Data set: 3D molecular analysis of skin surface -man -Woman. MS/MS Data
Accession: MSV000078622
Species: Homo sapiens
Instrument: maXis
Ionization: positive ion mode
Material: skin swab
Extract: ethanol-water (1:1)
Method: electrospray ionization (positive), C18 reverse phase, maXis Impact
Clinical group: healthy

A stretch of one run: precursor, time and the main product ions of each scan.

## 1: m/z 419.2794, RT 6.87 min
M/Z|rel. int.
117.0722|5
344.6803|7
349.2143|5
374.2629|5
380.2394|9
380.7480|6
395.7242|5
408.6886|6
413.3046|6
419.2769|100

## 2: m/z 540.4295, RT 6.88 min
M/Z|rel. int.
102.0916|20
169.1165|19
199.1542|19
325.2126|17
326.2327|18
340.3238|23
490.2942|19
521.1339|19
522.3977|18
540.4254|100

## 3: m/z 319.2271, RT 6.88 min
M/Z|rel. int.
151.0967|10
162.1369|11
191.8687|11
224.7788|7
281.2626|11
300.2899|9
301.2564|10
303.1871|8
317.1808|10
319.2250|100

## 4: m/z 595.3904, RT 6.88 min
M/Z|rel. int.
105.0326|26
194.1221|26
341.0935|19
465.2464|21
466.8018|18
469.8557|22
475.1165|18
592.3782|18
593.3433|34
595.3850|100

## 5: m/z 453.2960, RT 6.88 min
M/Z|rel. int.
97.0657|19
133.1049|19
254.1382|17
307.2345|18
362.2208|17
402.2511|18
402.7672|19
413.7903|28
446.2711|19
453.2895|100

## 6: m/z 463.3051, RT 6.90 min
M/Z|rel. int.
223.0661|10
297.2246|9
317.8037|9
319.2246|15
326.7649|10
413.2640|9
431.2835|9
437.2644|8
461.2438|11
463.3045|100

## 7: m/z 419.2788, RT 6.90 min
M/Z|rel. int.
123.0141|14
278.1734|10
318.2048|13
338.2403|10
376.7041|13
400.0754|11
400.6648|12
416.2351|11
417.2445|10
419.2784|100

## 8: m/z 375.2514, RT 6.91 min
M/Z|rel. int.
205.1989|19
217.1077|18
271.1633|16
283.1483|21
319.2263|16
353.9238|15
356.1740|15
356.3468|17
373.1871|14
375.2527|100

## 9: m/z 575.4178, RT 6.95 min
M/Z|rel. int.
125.0972|7
193.0892|7
265.1751|7
301.1717|7
327.0473|7
345.8135|9
451.7723|6
564.8051|8
573.3434|12
575.4109|100

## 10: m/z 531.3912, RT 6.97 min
M/Z|rel. int.
188.1119|8
301.2063|7
365.1338|6
401.2285|6
406.1192|6
415.2741|7
479.3443|8
524.7538|7
529.3302|16
531.3859|100

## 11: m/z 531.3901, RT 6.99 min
M/Z|rel. int.
148.1237|8
186.2334|8
249.1425|9
262.1766|8
317.1289|7
417.2414|9
497.3128|9
497.8441|8
529.3461|17
531.3833|100

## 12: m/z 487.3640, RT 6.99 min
M/Z|rel. int.
131.0799|5
155.0682|6
163.0270|6
220.9273|6
223.0208|6
254.1404|7
281.2115|6
287.2277|5
375.1862|6
487.3603|100

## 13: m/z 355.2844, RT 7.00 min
M/Z|rel. int.
89.8682|13
139.9622|10
230.0122|12
269.1544|10
275.8172|10
310.3551|14
313.2955|11
323.6984|12
340.3558|27
355.2814|100

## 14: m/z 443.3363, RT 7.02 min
M/Z|rel. int.
169.1054|6
229.1616|6
309.0850|6
398.7929|7
400.1255|7
409.2664|5
409.7699|6
427.4874|8
440.4273|6
443.3325|100

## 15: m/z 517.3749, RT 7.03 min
M/Z|rel. int.
134.1075|8
283.7674|7
348.7967|6
474.2000|6
483.2711|7
501.3411|6
514.3497|9
515.3671|13
515.7349|6
517.3716|100

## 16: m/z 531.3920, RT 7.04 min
M/Z|rel. int.
217.1159|7
358.3625|5
363.2204|6
397.2091|6
439.2090|6
491.2892|6
508.9637|9
513.1346|6
529.3566|22
531.3857|100

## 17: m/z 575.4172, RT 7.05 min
M/Z|rel. int.
200.9186|5
271.1534|5
287.1841|7
365.1380|7
393.2128|6
393.9631|5
467.7813|7
519.2302|5
566.7810|5
575.4130|100

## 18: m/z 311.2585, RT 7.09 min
M/Z|rel. int.
86.9972|90
97.0987|94
111.1175|82
124.1178|96
253.2117|100
271.2681|92
272.0029|78
309.1327|82
309.1766|98
309.2428|80

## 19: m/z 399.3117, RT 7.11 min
M/Z|rel. int.
78.9005|5
106.0717|5
109.0981|5
177.1610|6
243.1632|8
255.2909|5
267.1961|6
281.2440|8
397.2638|5
399.3076|100

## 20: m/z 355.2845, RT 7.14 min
M/Z|rel. int.
115.0609|9
171.1050|9
315.2012|10
319.2531|9
331.3038|11
332.3073|16
336.2483|11
353.2542|17
353.2974|9
355.2798|100

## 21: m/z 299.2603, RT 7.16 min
M/Z|rel. int.
93.0671|39
99.0799|38
133.1070|46
135.1169|48
165.1384|38
261.1843|48
263.2356|71
281.2456|58
297.1797|100
297.2361|92

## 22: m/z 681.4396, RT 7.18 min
M/Z|rel. int.
113.0772|13
281.2148|12
303.2207|11
351.2467|39
352.2536|21
365.1366|18
493.2982|18
676.3829|11
679.4102|25
681.4301|100

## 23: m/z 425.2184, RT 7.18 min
M/Z|rel. int.
131.8582|6
153.0992|7
199.0664|6
288.9181|7
359.2407|7
365.2010|10
377.3019|7
384.1851|10
423.3065|7
425.2149|100

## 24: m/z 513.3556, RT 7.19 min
M/Z|rel. int.
104.0458|15
247.1360|16
273.1727|15
296.8669|16
362.1968|16
455.3042|15
493.3336|15
511.3145|20
511.3510|14
513.3522|100

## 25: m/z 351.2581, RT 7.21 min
M/Z|rel. int.
151.0925|65
165.0280|67
236.7315|65
285.1804|65
286.1770|82
320.8328|100
321.2144|67
327.1955|73
331.3138|85
349.2202|67

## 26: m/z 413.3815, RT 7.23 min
M/Z|rel. int.
115.0501|31
157.1059|45
175.1192|32
224.1731|36
237.1151|42
245.1786|34
355.1677|36
395.3525|57
411.3773|38
413.3767|100

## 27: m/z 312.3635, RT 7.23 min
M/Z|rel. int.
105.0432|16
121.8798|10
127.0779|10
135.0567|12
149.0654|13
240.0510|14
259.2303|8
267.7040|9
310.1295|8
312.3601|100

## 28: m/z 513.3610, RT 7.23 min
M/Z|rel. int.
285.1886|19
303.2006|22
397.2733|23
436.3364|19
439.2724|19
453.3453|20
457.3546|19
510.9557|23
511.3416|28
513.3599|100

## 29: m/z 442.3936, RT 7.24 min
M/Z|rel. int.
206.2035|22
261.1084|19
279.2364|22
290.8524|20
377.2679|20
422.5034|19
423.4081|24
425.3597|19
440.3163|22
442.3922|100

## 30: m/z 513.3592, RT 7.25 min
M/Z|rel. int.
205.1980|58
223.2056|31
285.1731|67
286.1864|32
288.1639|32
386.2358|28
391.2195|31
397.2754|54
455.3080|37
513.3539|100

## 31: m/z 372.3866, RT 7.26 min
M/Z|rel. int.
135.0477|15
173.1496|14
285.1748|14
305.0197|12
312.1662|13
333.1932|13
336.3679|14
370.3116|13
370.3884|66
372.3818|100

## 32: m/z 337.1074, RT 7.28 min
M/Z|rel. int.
133.1461|9
137.0883|8
167.0700|8
207.0963|9
248.0824|8
267.1768|8
295.2206|13
304.1649|8
311.2382|9
337.1048|100

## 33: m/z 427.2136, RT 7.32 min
M/Z|rel. int.
184.8967|10
281.2447|10
317.2032|10
336.3419|12
353.1852|10
354.0760|10
387.2636|13
395.2674|10
410.3463|12
427.2085|100

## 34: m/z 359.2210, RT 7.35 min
M/Z|rel. int.
97.1047|8
119.0876|12
163.0730|8
164.1040|8
211.0443|10
314.2965|8
355.3473|9
356.2896|9
357.1467|16
359.2157|100

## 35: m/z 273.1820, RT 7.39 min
M/Z|rel. int.
95.0776|26
146.1226|29
157.0999|31
211.1080|22
229.2130|35
229.2388|24
230.2167|90
230.2661|28
248.2218|22
273.1796|100

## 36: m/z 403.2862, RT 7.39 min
M/Z|rel. int.
248.1918|86
277.7216|67
284.7239|81
311.2448|66
325.2780|100
326.2755|62
362.2881|58
371.2992|62
380.2967|68
385.1873|60

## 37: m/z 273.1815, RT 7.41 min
M/Z|rel. int.
104.0804|56
123.1110|49
180.9747|49
187.1147|60
213.2010|56
230.2188|88
231.2210|53
248.2263|100
265.1145|67
271.3240|51

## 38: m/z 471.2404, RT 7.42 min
M/Z|rel. int.
142.9392|15
147.0865|14
228.0455|9
272.1738|8
281.2485|11
343.2176|9
357.1391|8
429.1976|11
431.3445|12
471.2363|100

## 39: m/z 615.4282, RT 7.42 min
M/Z|rel. int.
113.0710|59
267.1633|65
273.1814|100
291.2051|61
458.3590|76
463.1739|70
499.2578|94
544.3579|61
613.4402|70
613.8530|66

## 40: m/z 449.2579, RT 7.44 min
M/Z|rel. int.
131.0868|13
157.9041|14
177.8900|14
237.1667|11
369.2954|100
370.3004|17
371.2989|11
378.2742|14
409.1984|15
449.2548|18

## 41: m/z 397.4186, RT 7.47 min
M/Z|rel. int.
139.1089|31
191.1741|31
226.0303|30
239.2497|28
240.1032|32
281.1718|29
340.6929|32
353.3579|37
394.2795|30
397.4143|100

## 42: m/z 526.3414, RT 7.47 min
M/Z|rel. int.
179.1401|32
194.7934|31
232.1910|28
309.1801|32
317.1967|32
319.2240|26
351.2551|26
524.3408|71
524.3716|28
526.3355|100

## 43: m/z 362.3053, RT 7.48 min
M/Z|rel. int.
158.9689|5
226.9505|6
237.1392|3
247.1737|3
301.1484|4
335.2408|4
345.7739|4
354.2150|4
360.3358|5
362.3022|100

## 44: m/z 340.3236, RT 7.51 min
M/Z|rel. int.
95.0851|24
114.0548|24
157.0770|27
175.1659|26
266.9382|29
322.3051|100
323.2933|27
325.2934|23
338.1041|39
338.1324|23

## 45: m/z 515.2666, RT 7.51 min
M/Z|rel. int.
142.9362|13
151.0397|5
249.1591|5
303.2306|5
347.7188|5
394.8120|5
411.3077|4
425.0953|4
513.3553|22
515.2596|100

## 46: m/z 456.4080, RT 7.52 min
M/Z|rel. int.
125.9156|91
221.1548|79
275.1660|66
303.1959|77
323.2486|83
333.2460|100
339.2203|89
391.2750|89
440.3452|68
449.1620|87

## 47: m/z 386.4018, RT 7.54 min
M/Z|rel. int.
135.0589|10
299.3001|8
321.2327|8
347.3488|9
348.2656|8
351.3852|10
368.3876|62
369.3904|17
384.7578|8
386.3965|100

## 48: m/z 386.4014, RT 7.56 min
M/Z|rel. int.
203.1397|8
293.1379|8
305.0297|7
329.1542|7
338.3788|11
350.3827|13
350.9678|10
368.3853|39
369.3988|15
386.3999|100

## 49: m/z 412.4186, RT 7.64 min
M/Z|rel. int.
134.9873|25
251.9311|23
299.1935|100
300.1924|39
304.0988|23
327.0776|34
345.2422|45
346.2075|26
394.4011|38
408.6598|33

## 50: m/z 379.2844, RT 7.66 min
M/Z|rel. int.
105.0695|18
158.9664|20
204.0879|23
250.0841|20
251.7917|24
294.1777|20
317.1681|20
319.1349|19
364.3061|18
379.2814|100

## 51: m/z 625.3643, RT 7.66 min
M/Z|rel. int.
170.0955|24
261.1039|28
275.1633|26
299.1898|24
423.1780|28
495.3341|32
545.4083|100
546.4074|29
580.4474|29
623.4329|24

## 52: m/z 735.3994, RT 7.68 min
M/Z|rel. int.
239.0814|8
373.2696|8
378.3233|8
384.1843|9
615.4414|41
616.4468|14
634.4634|8
733.1135|9
733.4442|13
735.3929|100

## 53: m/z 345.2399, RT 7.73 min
M/Z|rel. int.
105.0317|18
146.8937|17
163.0738|24
215.0625|17
276.8569|13
283.2821|17
312.0077|14
317.2043|14
327.2686|13
345.2418|100

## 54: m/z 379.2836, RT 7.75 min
M/Z|rel. int.
174.9878|15
223.1643|14
226.0547|14
250.0836|15
293.1860|15
307.1508|14
317.1584|16
337.1648|18
377.3011|20
379.2844|100

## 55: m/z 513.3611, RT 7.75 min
M/Z|rel. int.
95.0836|45
204.1085|38
259.1217|57
351.2368|41
397.2816|100
398.2742|50
455.3091|54
459.6736|45
510.3196|38
511.3480|46

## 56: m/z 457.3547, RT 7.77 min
M/Z|rel. int.
241.1934|8
269.2205|6
289.1510|6
302.1999|11
311.1925|9
355.0889|7
412.7176|8
437.3348|7
455.3039|8
457.3507|100

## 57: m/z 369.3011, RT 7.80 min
M/Z|rel. int.
105.0695|100
186.9731|52
265.1339|70
299.1864|55
313.2881|47
315.9677|57
351.2768|59
353.3016|53
367.2850|49
367.3402|47

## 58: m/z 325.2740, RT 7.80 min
M/Z|rel. int.
111.8973|10
209.1345|11
218.0995|8
219.2061|8
237.2360|8
267.1633|8
279.2293|9
289.3299|8
310.3008|8
325.2705|100

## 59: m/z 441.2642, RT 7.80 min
M/Z|rel. int.
195.1657|13
263.2317|13
361.3188|16
371.2163|12
377.1398|14
396.7254|14
403.3335|12
419.2036|11
439.3263|30
441.2629|100

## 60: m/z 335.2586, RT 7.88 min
M/Z|rel. int.
161.0583|33
191.1984|29
222.0081|24
256.2195|27
280.0775|29
306.2744|30
315.2704|28
332.0228|27
333.2280|30
335.2570|100

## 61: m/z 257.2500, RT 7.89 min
M/Z|rel. int.
92.9719|20
95.0852|39
101.0607|30
103.9523|19
109.1002|27
131.1095|25
143.1018|23
159.1394|30
195.1682|46
257.2472|100

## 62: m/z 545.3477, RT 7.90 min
M/Z|rel. int.
162.0652|25
165.0868|24
207.1414|20
257.1827|20
301.1791|22
311.1503|20
467.3375|22
503.3881|23
543.3784|34
545.3414|100

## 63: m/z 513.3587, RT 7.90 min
M/Z|rel. int.
107.0886|23
354.2533|66
355.2538|28
371.2538|78
397.2634|31
455.3155|31
457.3319|23
510.3344|23
511.3459|29
513.3515|100

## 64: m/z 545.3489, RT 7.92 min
M/Z|rel. int.
95.0652|81
123.0670|81
217.1627|89
228.2394|83
349.3041|85
480.3919|83
484.4579|91
509.4833|100
543.4985|96
543.6127|81

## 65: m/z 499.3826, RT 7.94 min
M/Z|rel. int.
195.1470|11
207.1505|14
234.2204|14
287.1624|12
363.0227|11
381.3484|12
381.3855|19
439.4476|13
496.4705|12
497.4690|100

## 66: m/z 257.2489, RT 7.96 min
M/Z|rel. int.
95.0853|15
107.0846|17
108.0880|17
123.1198|16
153.1658|18
157.1199|19
187.1665|19
195.1574|19
249.9037|23
257.2458|100

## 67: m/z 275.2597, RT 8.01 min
M/Z|rel. int.
121.1096|33
149.8658|19
159.1321|16
191.1796|17
215.1993|25
229.2223|24
239.2373|22
257.2484|100
258.2471|12
273.1400|12

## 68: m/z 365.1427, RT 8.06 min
M/Z|rel. int.
86.9412|73
115.1285|86
149.0185|88
184.0771|100
189.2079|93
226.9728|70
263.1628|73
321.2028|68
327.2162|71
363.2832|70

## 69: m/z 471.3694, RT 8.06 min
M/Z|rel. int.
125.0571|65
135.0537|55
267.1362|53
339.6745|58
386.2372|76
407.2788|61
407.3168|75
423.0536|55
452.3263|56
469.3327|100

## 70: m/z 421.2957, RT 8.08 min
M/Z|rel. int.
165.0867|8
274.2622|8
300.8197|8
301.0096|9
321.2639|8
327.2348|8
419.2693|12
419.3191|11
419.3591|8
421.2904|100

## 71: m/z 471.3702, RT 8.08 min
M/Z|rel. int.
109.0624|79
137.0597|58
163.0878|68
219.0995|70
251.0433|67
397.2673|65
401.2926|82
411.3303|68
428.2364|100
457.2635|65

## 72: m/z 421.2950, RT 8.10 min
M/Z|rel. int.
109.9478|7
156.0912|7
167.0697|6
171.1436|6
244.1415|7
307.2511|6
342.1933|6
353.2567|6
419.2848|6
421.2921|100

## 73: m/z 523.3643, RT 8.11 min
M/Z|rel. int.
109.1042|9
225.1453|10
242.2141|7
268.2966|8
270.2480|9
325.2296|8
348.3658|7
508.4700|8
521.3555|43
523.3622|100

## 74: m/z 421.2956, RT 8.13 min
M/Z|rel. int.
94.8950|10
104.0578|9
159.1142|8
190.9343|10
225.1479|9
253.1892|10
339.1839|8
383.3449|8
419.2897|15
421.2895|100

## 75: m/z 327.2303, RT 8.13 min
M/Z|rel. int.
139.1180|13
149.1406|14
163.1464|21
186.1898|13
195.1764|17
196.1704|13
199.1617|13
266.2582|21
325.2041|21
327.2255|100

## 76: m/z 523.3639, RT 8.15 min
M/Z|rel. int.
143.1043|4
213.1282|4
268.1269|4
353.1928|4
359.9767|5
366.0136|4
427.2861|4
465.2534|5
521.3394|31
523.3597|100

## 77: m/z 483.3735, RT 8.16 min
M/Z|rel. int.
101.0588|13
105.0674|18
143.9747|14
155.0930|14
196.0925|15
286.9951|13
467.9146|14
479.2495|14
481.3611|33
483.3688|100

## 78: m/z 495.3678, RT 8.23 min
M/Z|rel. int.
219.1441|49
355.2672|59
381.2821|71
382.2845|100
395.2905|66
415.7547|51
423.2937|84
439.3154|64
493.3318|66
493.3659|74

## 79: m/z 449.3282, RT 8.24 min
M/Z|rel. int.
319.3190|11
335.3602|12
339.2935|11
365.1339|13
381.2159|13
381.2573|13
381.2882|16
381.3016|11
447.3126|16
449.3223|100

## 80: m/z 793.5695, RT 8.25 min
M/Z|rel. int.
143.9672|19
226.9581|20
235.2147|20
294.2111|21
365.1376|30
501.2686|19
576.6448|21
656.0795|21
659.3565|30
793.5667|100

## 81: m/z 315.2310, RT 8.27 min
M/Z|rel. int.
105.0693|100
149.0579|76
255.1661|22
272.2558|50
272.2803|78
273.2731|80
291.0483|94
295.2877|78
296.2838|70

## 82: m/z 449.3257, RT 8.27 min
M/Z|rel. int.
153.0817|13
181.1351|10
205.0840|13
297.2130|12
315.2281|13
381.2862|18
415.6894|14
441.3298|13
447.3035|22
449.3192|100

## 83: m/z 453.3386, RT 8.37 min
M/Z|rel. int.
216.9170|23
237.1612|27
291.2295|28
297.2149|26
320.9480|24
381.3188|24
437.3668|29
439.3394|30
451.3621|37
453.3341|100

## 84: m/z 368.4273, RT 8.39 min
M/Z|rel. int.
102.9708|4
111.0443|4
163.1493|4
193.2078|4
201.1701|4
241.8243|4
247.2492|5
324.3173|5
366.1408|13
368.4245|100

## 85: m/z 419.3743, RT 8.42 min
M/Z|rel. int.
133.0862|100
158.9640|71
287.1876|73
303.2209|75
314.3036|66
353.2419|82
353.3036|70
354.3051|68
406.6782|86
417.2785|79

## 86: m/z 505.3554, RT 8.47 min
M/Z|rel. int.
191.1083|19
204.1908|27
210.1176|26
220.1565|21
321.3082|23
345.2456|21
357.1473|24
397.2299|23
480.2884|23
505.3502|100

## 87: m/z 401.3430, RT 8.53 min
M/Z|rel. int.
108.0884|15
147.9429|13
184.1191|13
274.2277|13
305.1384|14
308.9013|16
382.3737|13
399.2485|13
399.2996|21
401.3417|100

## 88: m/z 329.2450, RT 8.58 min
M/Z|rel. int.
124.8505|63
198.8643|57
230.2084|76
261.1077|80
262.8925|100
284.2435|80
285.2746|52
286.2867|70
287.2918|67
293.2054|63

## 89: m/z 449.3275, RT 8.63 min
M/Z|rel. int.
115.0800|8
172.0173|10
188.9846|9
195.2077|9
259.0350|8
289.8047|8
308.1734|11
447.3134|10
447.3624|12
449.3240|100

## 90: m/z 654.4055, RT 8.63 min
M/Z|rel. int.
226.9642|17
283.2708|13
404.4223|14
491.3609|14
554.3700|16
620.4164|100
620.9171|69
621.4079|42
621.9150|19
636.1550|14

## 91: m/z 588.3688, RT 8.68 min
M/Z|rel. int.
249.1497|11
554.3734|100
554.8759|79
555.3688|32
556.3797|12
585.0424|12
585.3774|14
585.7214|19
585.8732|11
588.3617|18

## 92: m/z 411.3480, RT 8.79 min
M/Z|rel. int.
149.1214|4
210.9030|4
223.9437|5
241.2367|4
263.8428|3
301.1420|4
309.2574|4
323.4021|5
364.0827|4
411.3441|100

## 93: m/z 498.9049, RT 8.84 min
M/Z|rel. int.
105.0675|19
128.1457|17
143.0996|20
212.1937|17
226.9511|100
227.9643|20
297.2130|18
362.9296|34
495.5468|19
497.3621|95

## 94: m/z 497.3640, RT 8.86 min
M/Z|rel. int.
143.1088|27
161.9106|22
195.1028|40
215.0733|26
226.9490|50
355.2621|91
362.9163|33
467.8235|28
471.3731|22
497.3571|100

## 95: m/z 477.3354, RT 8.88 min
M/Z|rel. int.
227.1473|7
309.2179|8
362.8331|7
375.3787|10
432.8538|8
434.6819|7
457.2935|7
462.4238|9
475.3529|7
477.3351|100

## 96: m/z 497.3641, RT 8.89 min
M/Z|rel. int.
143.0970|32
195.0986|30
226.9543|99
355.2584|75
373.8570|29
381.2645|36
396.3086|27
427.2998|33
451.3796|28
497.3606|100

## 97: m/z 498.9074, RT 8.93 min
M/Z|rel. int.
158.9637|35
185.0753|25
226.9518|100
249.1381|29
255.1980|22
413.3034|28
440.3284|28
496.7964|26
496.8275|24
497.3504|80

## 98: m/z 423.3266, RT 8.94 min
M/Z|rel. int.
149.1306|14
216.8518|13
269.2262|13
323.1936|11
363.2960|16
391.3164|18
392.8100|12
419.9370|7
421.3134|12
423.3235|100

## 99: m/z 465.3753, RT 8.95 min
M/Z|rel. int.
264.9295|100
304.2717|63
330.2014|74
339.2318|98
422.3060|63
423.3214|67
425.3365|93
463.3428|65
463.3772|89
463.4305|74

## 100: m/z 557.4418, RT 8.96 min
M/Z|rel. int.
216.9251|7
225.1033|7
255.1504|8
305.1576|8
325.2831|8
515.6757|7
554.3778|8
554.8511|12
555.7094|11
557.4378|100
